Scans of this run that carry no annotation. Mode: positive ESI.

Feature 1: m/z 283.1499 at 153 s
m/z  RelativeIntensity [%]
83.082  5
88.967  6
98.107  6
99.042  5
141.131  5
153.081  6
165.090  5
181.073  5
195.097  7
195.178  6
225.110  5
227.131  5
241.218  5
247.168  10
247.229  5
265.135  15
265.192  7
265.266  5
276.079  6
281.116  8
281.179  5
283.147  100

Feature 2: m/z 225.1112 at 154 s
m/z  RelativeIntensity [%]
99.029  51
127.073  62
131.056  92
139.078  35
149.099  66
153.053  100
161.079  55
165.094  64
166.090  56
181.118  64
207.101  17
207.133  64
209.117  74

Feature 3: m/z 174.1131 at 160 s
m/z  RelativeIntensity [%]
85.058  13
97.065  8
111.077  10
114.095  3
127.081  10
139.066  10
146.055  7
150.013  28
152.014  8
156.066  9
156.099  8
156.110  9
162.118  6
174.115  100

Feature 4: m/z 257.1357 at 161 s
m/z  RelativeIntensity [%]
105.030  21
116.053  18
117.059  18
143.107  12
155.034  14
165.073  12
170.980  12
173.062  11
175.103  16
177.072  20
203.061  19
213.109  12
215.033  40
217.073  18
223.091  19
229.099  15
231.089  13
233.030  18
238.081  19
239.118  15
249.011  19
257.139  100

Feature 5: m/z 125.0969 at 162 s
m/z  RelativeIntensity [%]
97.102  15
107.085  13
108.047  5
120.960  5
125.099  100

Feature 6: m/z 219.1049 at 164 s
m/z  RelativeIntensity [%]
119.084  78
130.057  78
149.025  60
169.066  100
170.068  63
175.035  85
175.075  49
176.069  72
176.121  98
189.094  52
200.089  43
201.110  87
215.020  67

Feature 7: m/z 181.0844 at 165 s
m/z  RelativeIntensity [%]
97.031  3
107.047  3
153.096  3
181.083  100

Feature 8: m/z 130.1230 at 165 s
m/z  RelativeIntensity [%]
129.089  22
130.074  23
130.095  19
130.125  100

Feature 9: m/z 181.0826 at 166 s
m/z  RelativeIntensity [%]
85.031  13
109.068  9
120.051  8
155.068  3
159.964  6
164.106  6
165.078  4
181.083  100

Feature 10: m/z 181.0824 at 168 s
m/z  RelativeIntensity [%]
92.063  11
99.043  10
112.942  9
121.101  21
137.096  10
138.062  8
138.102  4
141.953  11
153.131  16
162.099  8
163.109  11
181.084  100

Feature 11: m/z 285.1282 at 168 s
m/z  RelativeIntensity [%]
121.089  16
123.043  24
125.097  16
133.092  21
135.120  19
141.087  24
152.072  15
160.125  16
175.097  27
197.050  17
201.041  15
222.184  15
239.053  14
240.128  15
247.120  17
248.220  16
251.135  19
266.248  16
267.170  16
283.125  26
283.153  27
285.131  100

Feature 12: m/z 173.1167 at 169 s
m/z  RelativeIntensity [%]
96.094  12
99.071  20
109.104  34
111.051  6
113.047  23
122.021  18
139.066  13
145.079  16
150.975  17
155.106  23
157.085  19
173.120  100

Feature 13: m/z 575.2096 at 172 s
m/z  RelativeIntensity [%]
143.099  10
181.032  11
181.046  12
181.065  22
187.079  11
211.075  12
252.081  11
279.165  9
281.086  13
307.116  10
311.103  12
315.123  12
317.086  13
337.103  71
365.086  22
365.140  42
366.121  16
422.101  9
425.172  10
560.182  9
572.322  10
575.201  100

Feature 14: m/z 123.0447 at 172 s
m/z  RelativeIntensity [%]
122.042  23
123.011  19
123.044  100

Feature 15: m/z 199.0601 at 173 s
m/z  RelativeIntensity [%]
95.081  24
123.046  40
137.097  18
153.098  22
153.130  15
155.074  100
163.120  27
171.090  22
181.087  36
183.101  33
199.063  86

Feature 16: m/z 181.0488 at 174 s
m/z  RelativeIntensity [%]
99.079  11
107.070  12
113.961  13
117.070  9
121.073  12
135.079  13
147.091  4
153.135  11
159.956  12
163.067  7
164.126  10
181.052  100

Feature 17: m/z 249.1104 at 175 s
m/z  RelativeIntensity [%]
109.104  20
114.094  15
159.070  10
161.053  12
163.041  15
167.106  21
179.108  10
181.087  14
187.075  12
189.095  18
191.111  11
193.087  20
199.051  12
213.011  10
213.115  33
215.024  14
217.076  10
231.144  12
233.064  13
233.111  11
235.049  9
249.107  100

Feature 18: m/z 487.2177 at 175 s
m/z  RelativeIntensity [%]
107.056  6
133.038  5
195.076  5
227.127  5
244.101  5
253.106  6
255.122  7
257.074  15
266.142  5
267.128  8
267.167  15
279.147  5
283.107  8
327.124  6
333.056  5
335.099  14
469.065  5
470.302  5
484.158  6
485.201  10
485.287  7
487.213  100

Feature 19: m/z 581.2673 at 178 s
m/z  RelativeIntensity [%]
261.039  3
267.155  100
268.159  18
269.166  3
285.134  5
299.059  2
317.064  7
319.096  2
321.161  2
323.145  2
337.101  18
338.078  2
338.111  2
579.223  2

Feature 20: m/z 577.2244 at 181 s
m/z  RelativeIntensity [%]
186.052  1
261.043  1
265.140  4
267.151  1
319.111  1
337.034  1
337.077  4
337.106  11
338.096  1
356.113  1
365.071  1
365.134  6
366.125  1
367.175  1
389.172  1
405.151  1
424.214  1
424.476  1
445.135  1
445.189  1
575.220  1
577.223  100

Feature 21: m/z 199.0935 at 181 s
m/z  RelativeIntensity [%]
83.040  8
109.104  8
125.099  14
126.098  3
173.072  15
181.119  7
182.090  10
197.077  21
199.094  100

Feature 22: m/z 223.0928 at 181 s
m/z  RelativeIntensity [%]
99.039  50
107.046  57
120.069  40
126.091  61
137.064  80
159.087  45
161.001  51
166.047  93
166.089  55
171.072  69
179.037  55
181.117  57
187.131  40
189.076  42
189.115  99
193.043  61
193.103  68
205.053  61
205.117  71
207.074  46
207.108  60
207.138  100

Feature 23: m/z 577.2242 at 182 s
m/z  RelativeIntensity [%]
197.081  8
233.091  8
261.106  14
263.133  16
265.139  26
267.150  9
283.116  7
298.171  6
307.147  10
332.126  8
337.102  54
337.163  5
338.071  6
338.104  13
343.139  7
344.205  7
365.098  7
365.136  28
366.136  5
457.145  7
575.209  26
577.227  100

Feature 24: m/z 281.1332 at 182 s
m/z  RelativeIntensity [%]
77.058  48
89.064  36
95.086  68
127.079  57
135.110  48
163.086  35
169.106  61
173.132  51
196.105  34
203.105  36
205.119  46
212.077  38
233.062  45
237.017  31
245.142  43
248.094  36
262.143  36
263.129  51
265.250  40
279.115  40
279.162  73
281.135  100

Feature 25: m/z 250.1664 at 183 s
m/z  RelativeIntensity [%]
93.072  37
97.064  57
109.063  35
111.042  51
121.044  61
121.058  91
135.108  43
157.125  75
166.114  42
167.070  42
172.883  43
181.022  42
188.001  44
188.057  42
190.072  28
197.123  32
206.126  28
215.133  77
216.068  40
231.143  24
232.158  56
233.131  100

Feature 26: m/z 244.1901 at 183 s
m/z  RelativeIntensity [%]
99.084  20
105.072  27
113.067  19
131.008  28
161.100  17
164.073  24
171.110  18
179.107  22
195.068  19
198.165  39
198.193  100
203.028  18
207.089  19
207.146  16
211.089  17
219.091  17
221.093  20
225.130  40
225.153  34
227.053  16
227.152  16
241.053  16

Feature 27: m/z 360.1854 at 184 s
m/z  RelativeIntensity [%]
93.067  14
95.090  20
105.031  16
106.043  17
135.122  17
163.074  100
164.083  23
165.025  14
166.116  17
167.069  22
171.108  25
180.056  16
182.051  16
189.113  62
197.126  20
202.140  15
237.092  15
252.162  15
307.199  14
315.120  14
325.201  17
327.187  17

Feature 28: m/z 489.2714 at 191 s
m/z  RelativeIntensity [%]
98.077  8
109.091  9
139.109  11
153.074  10
163.109  15
191.082  12
191.109  11
209.121  41
210.103  9
211.064  13
227.129  100
241.142  9
245.112  24
245.140  68
255.098  11
255.122  9
299.172  9
314.133  10
337.088  12
349.112  9
470.214  8
487.166  12

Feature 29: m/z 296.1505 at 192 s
m/z  RelativeIntensity [%]
105.074  15
107.043  25
110.071  15
133.066  100
151.109  14
153.111  15
157.113  18
165.093  22
171.119  16
177.086  15
183.144  14
191.107  31
195.099  16
207.071  15
213.112  15
217.091  15
219.099  15
237.094  20
257.046  17
265.264  16
272.098  15
279.230  27

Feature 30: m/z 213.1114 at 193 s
m/z  RelativeIntensity [%]
93.063  7
95.052  3
105.032  3
107.084  5
131.031  3
131.087  10
135.075  2
139.106  2
149.059  2
149.097  16
150.065  4
150.095  3
151.063  1
167.025  2
195.031  3
195.110  7
196.088  3
196.103  3
197.078  3
197.118  3
213.112  100

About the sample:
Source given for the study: environmental samples
Mass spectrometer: maXis
Material: soil swab near human cadaver
Treatment: cadaver decomposition
Method: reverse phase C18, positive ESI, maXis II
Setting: semi-arid steppe facility
Title: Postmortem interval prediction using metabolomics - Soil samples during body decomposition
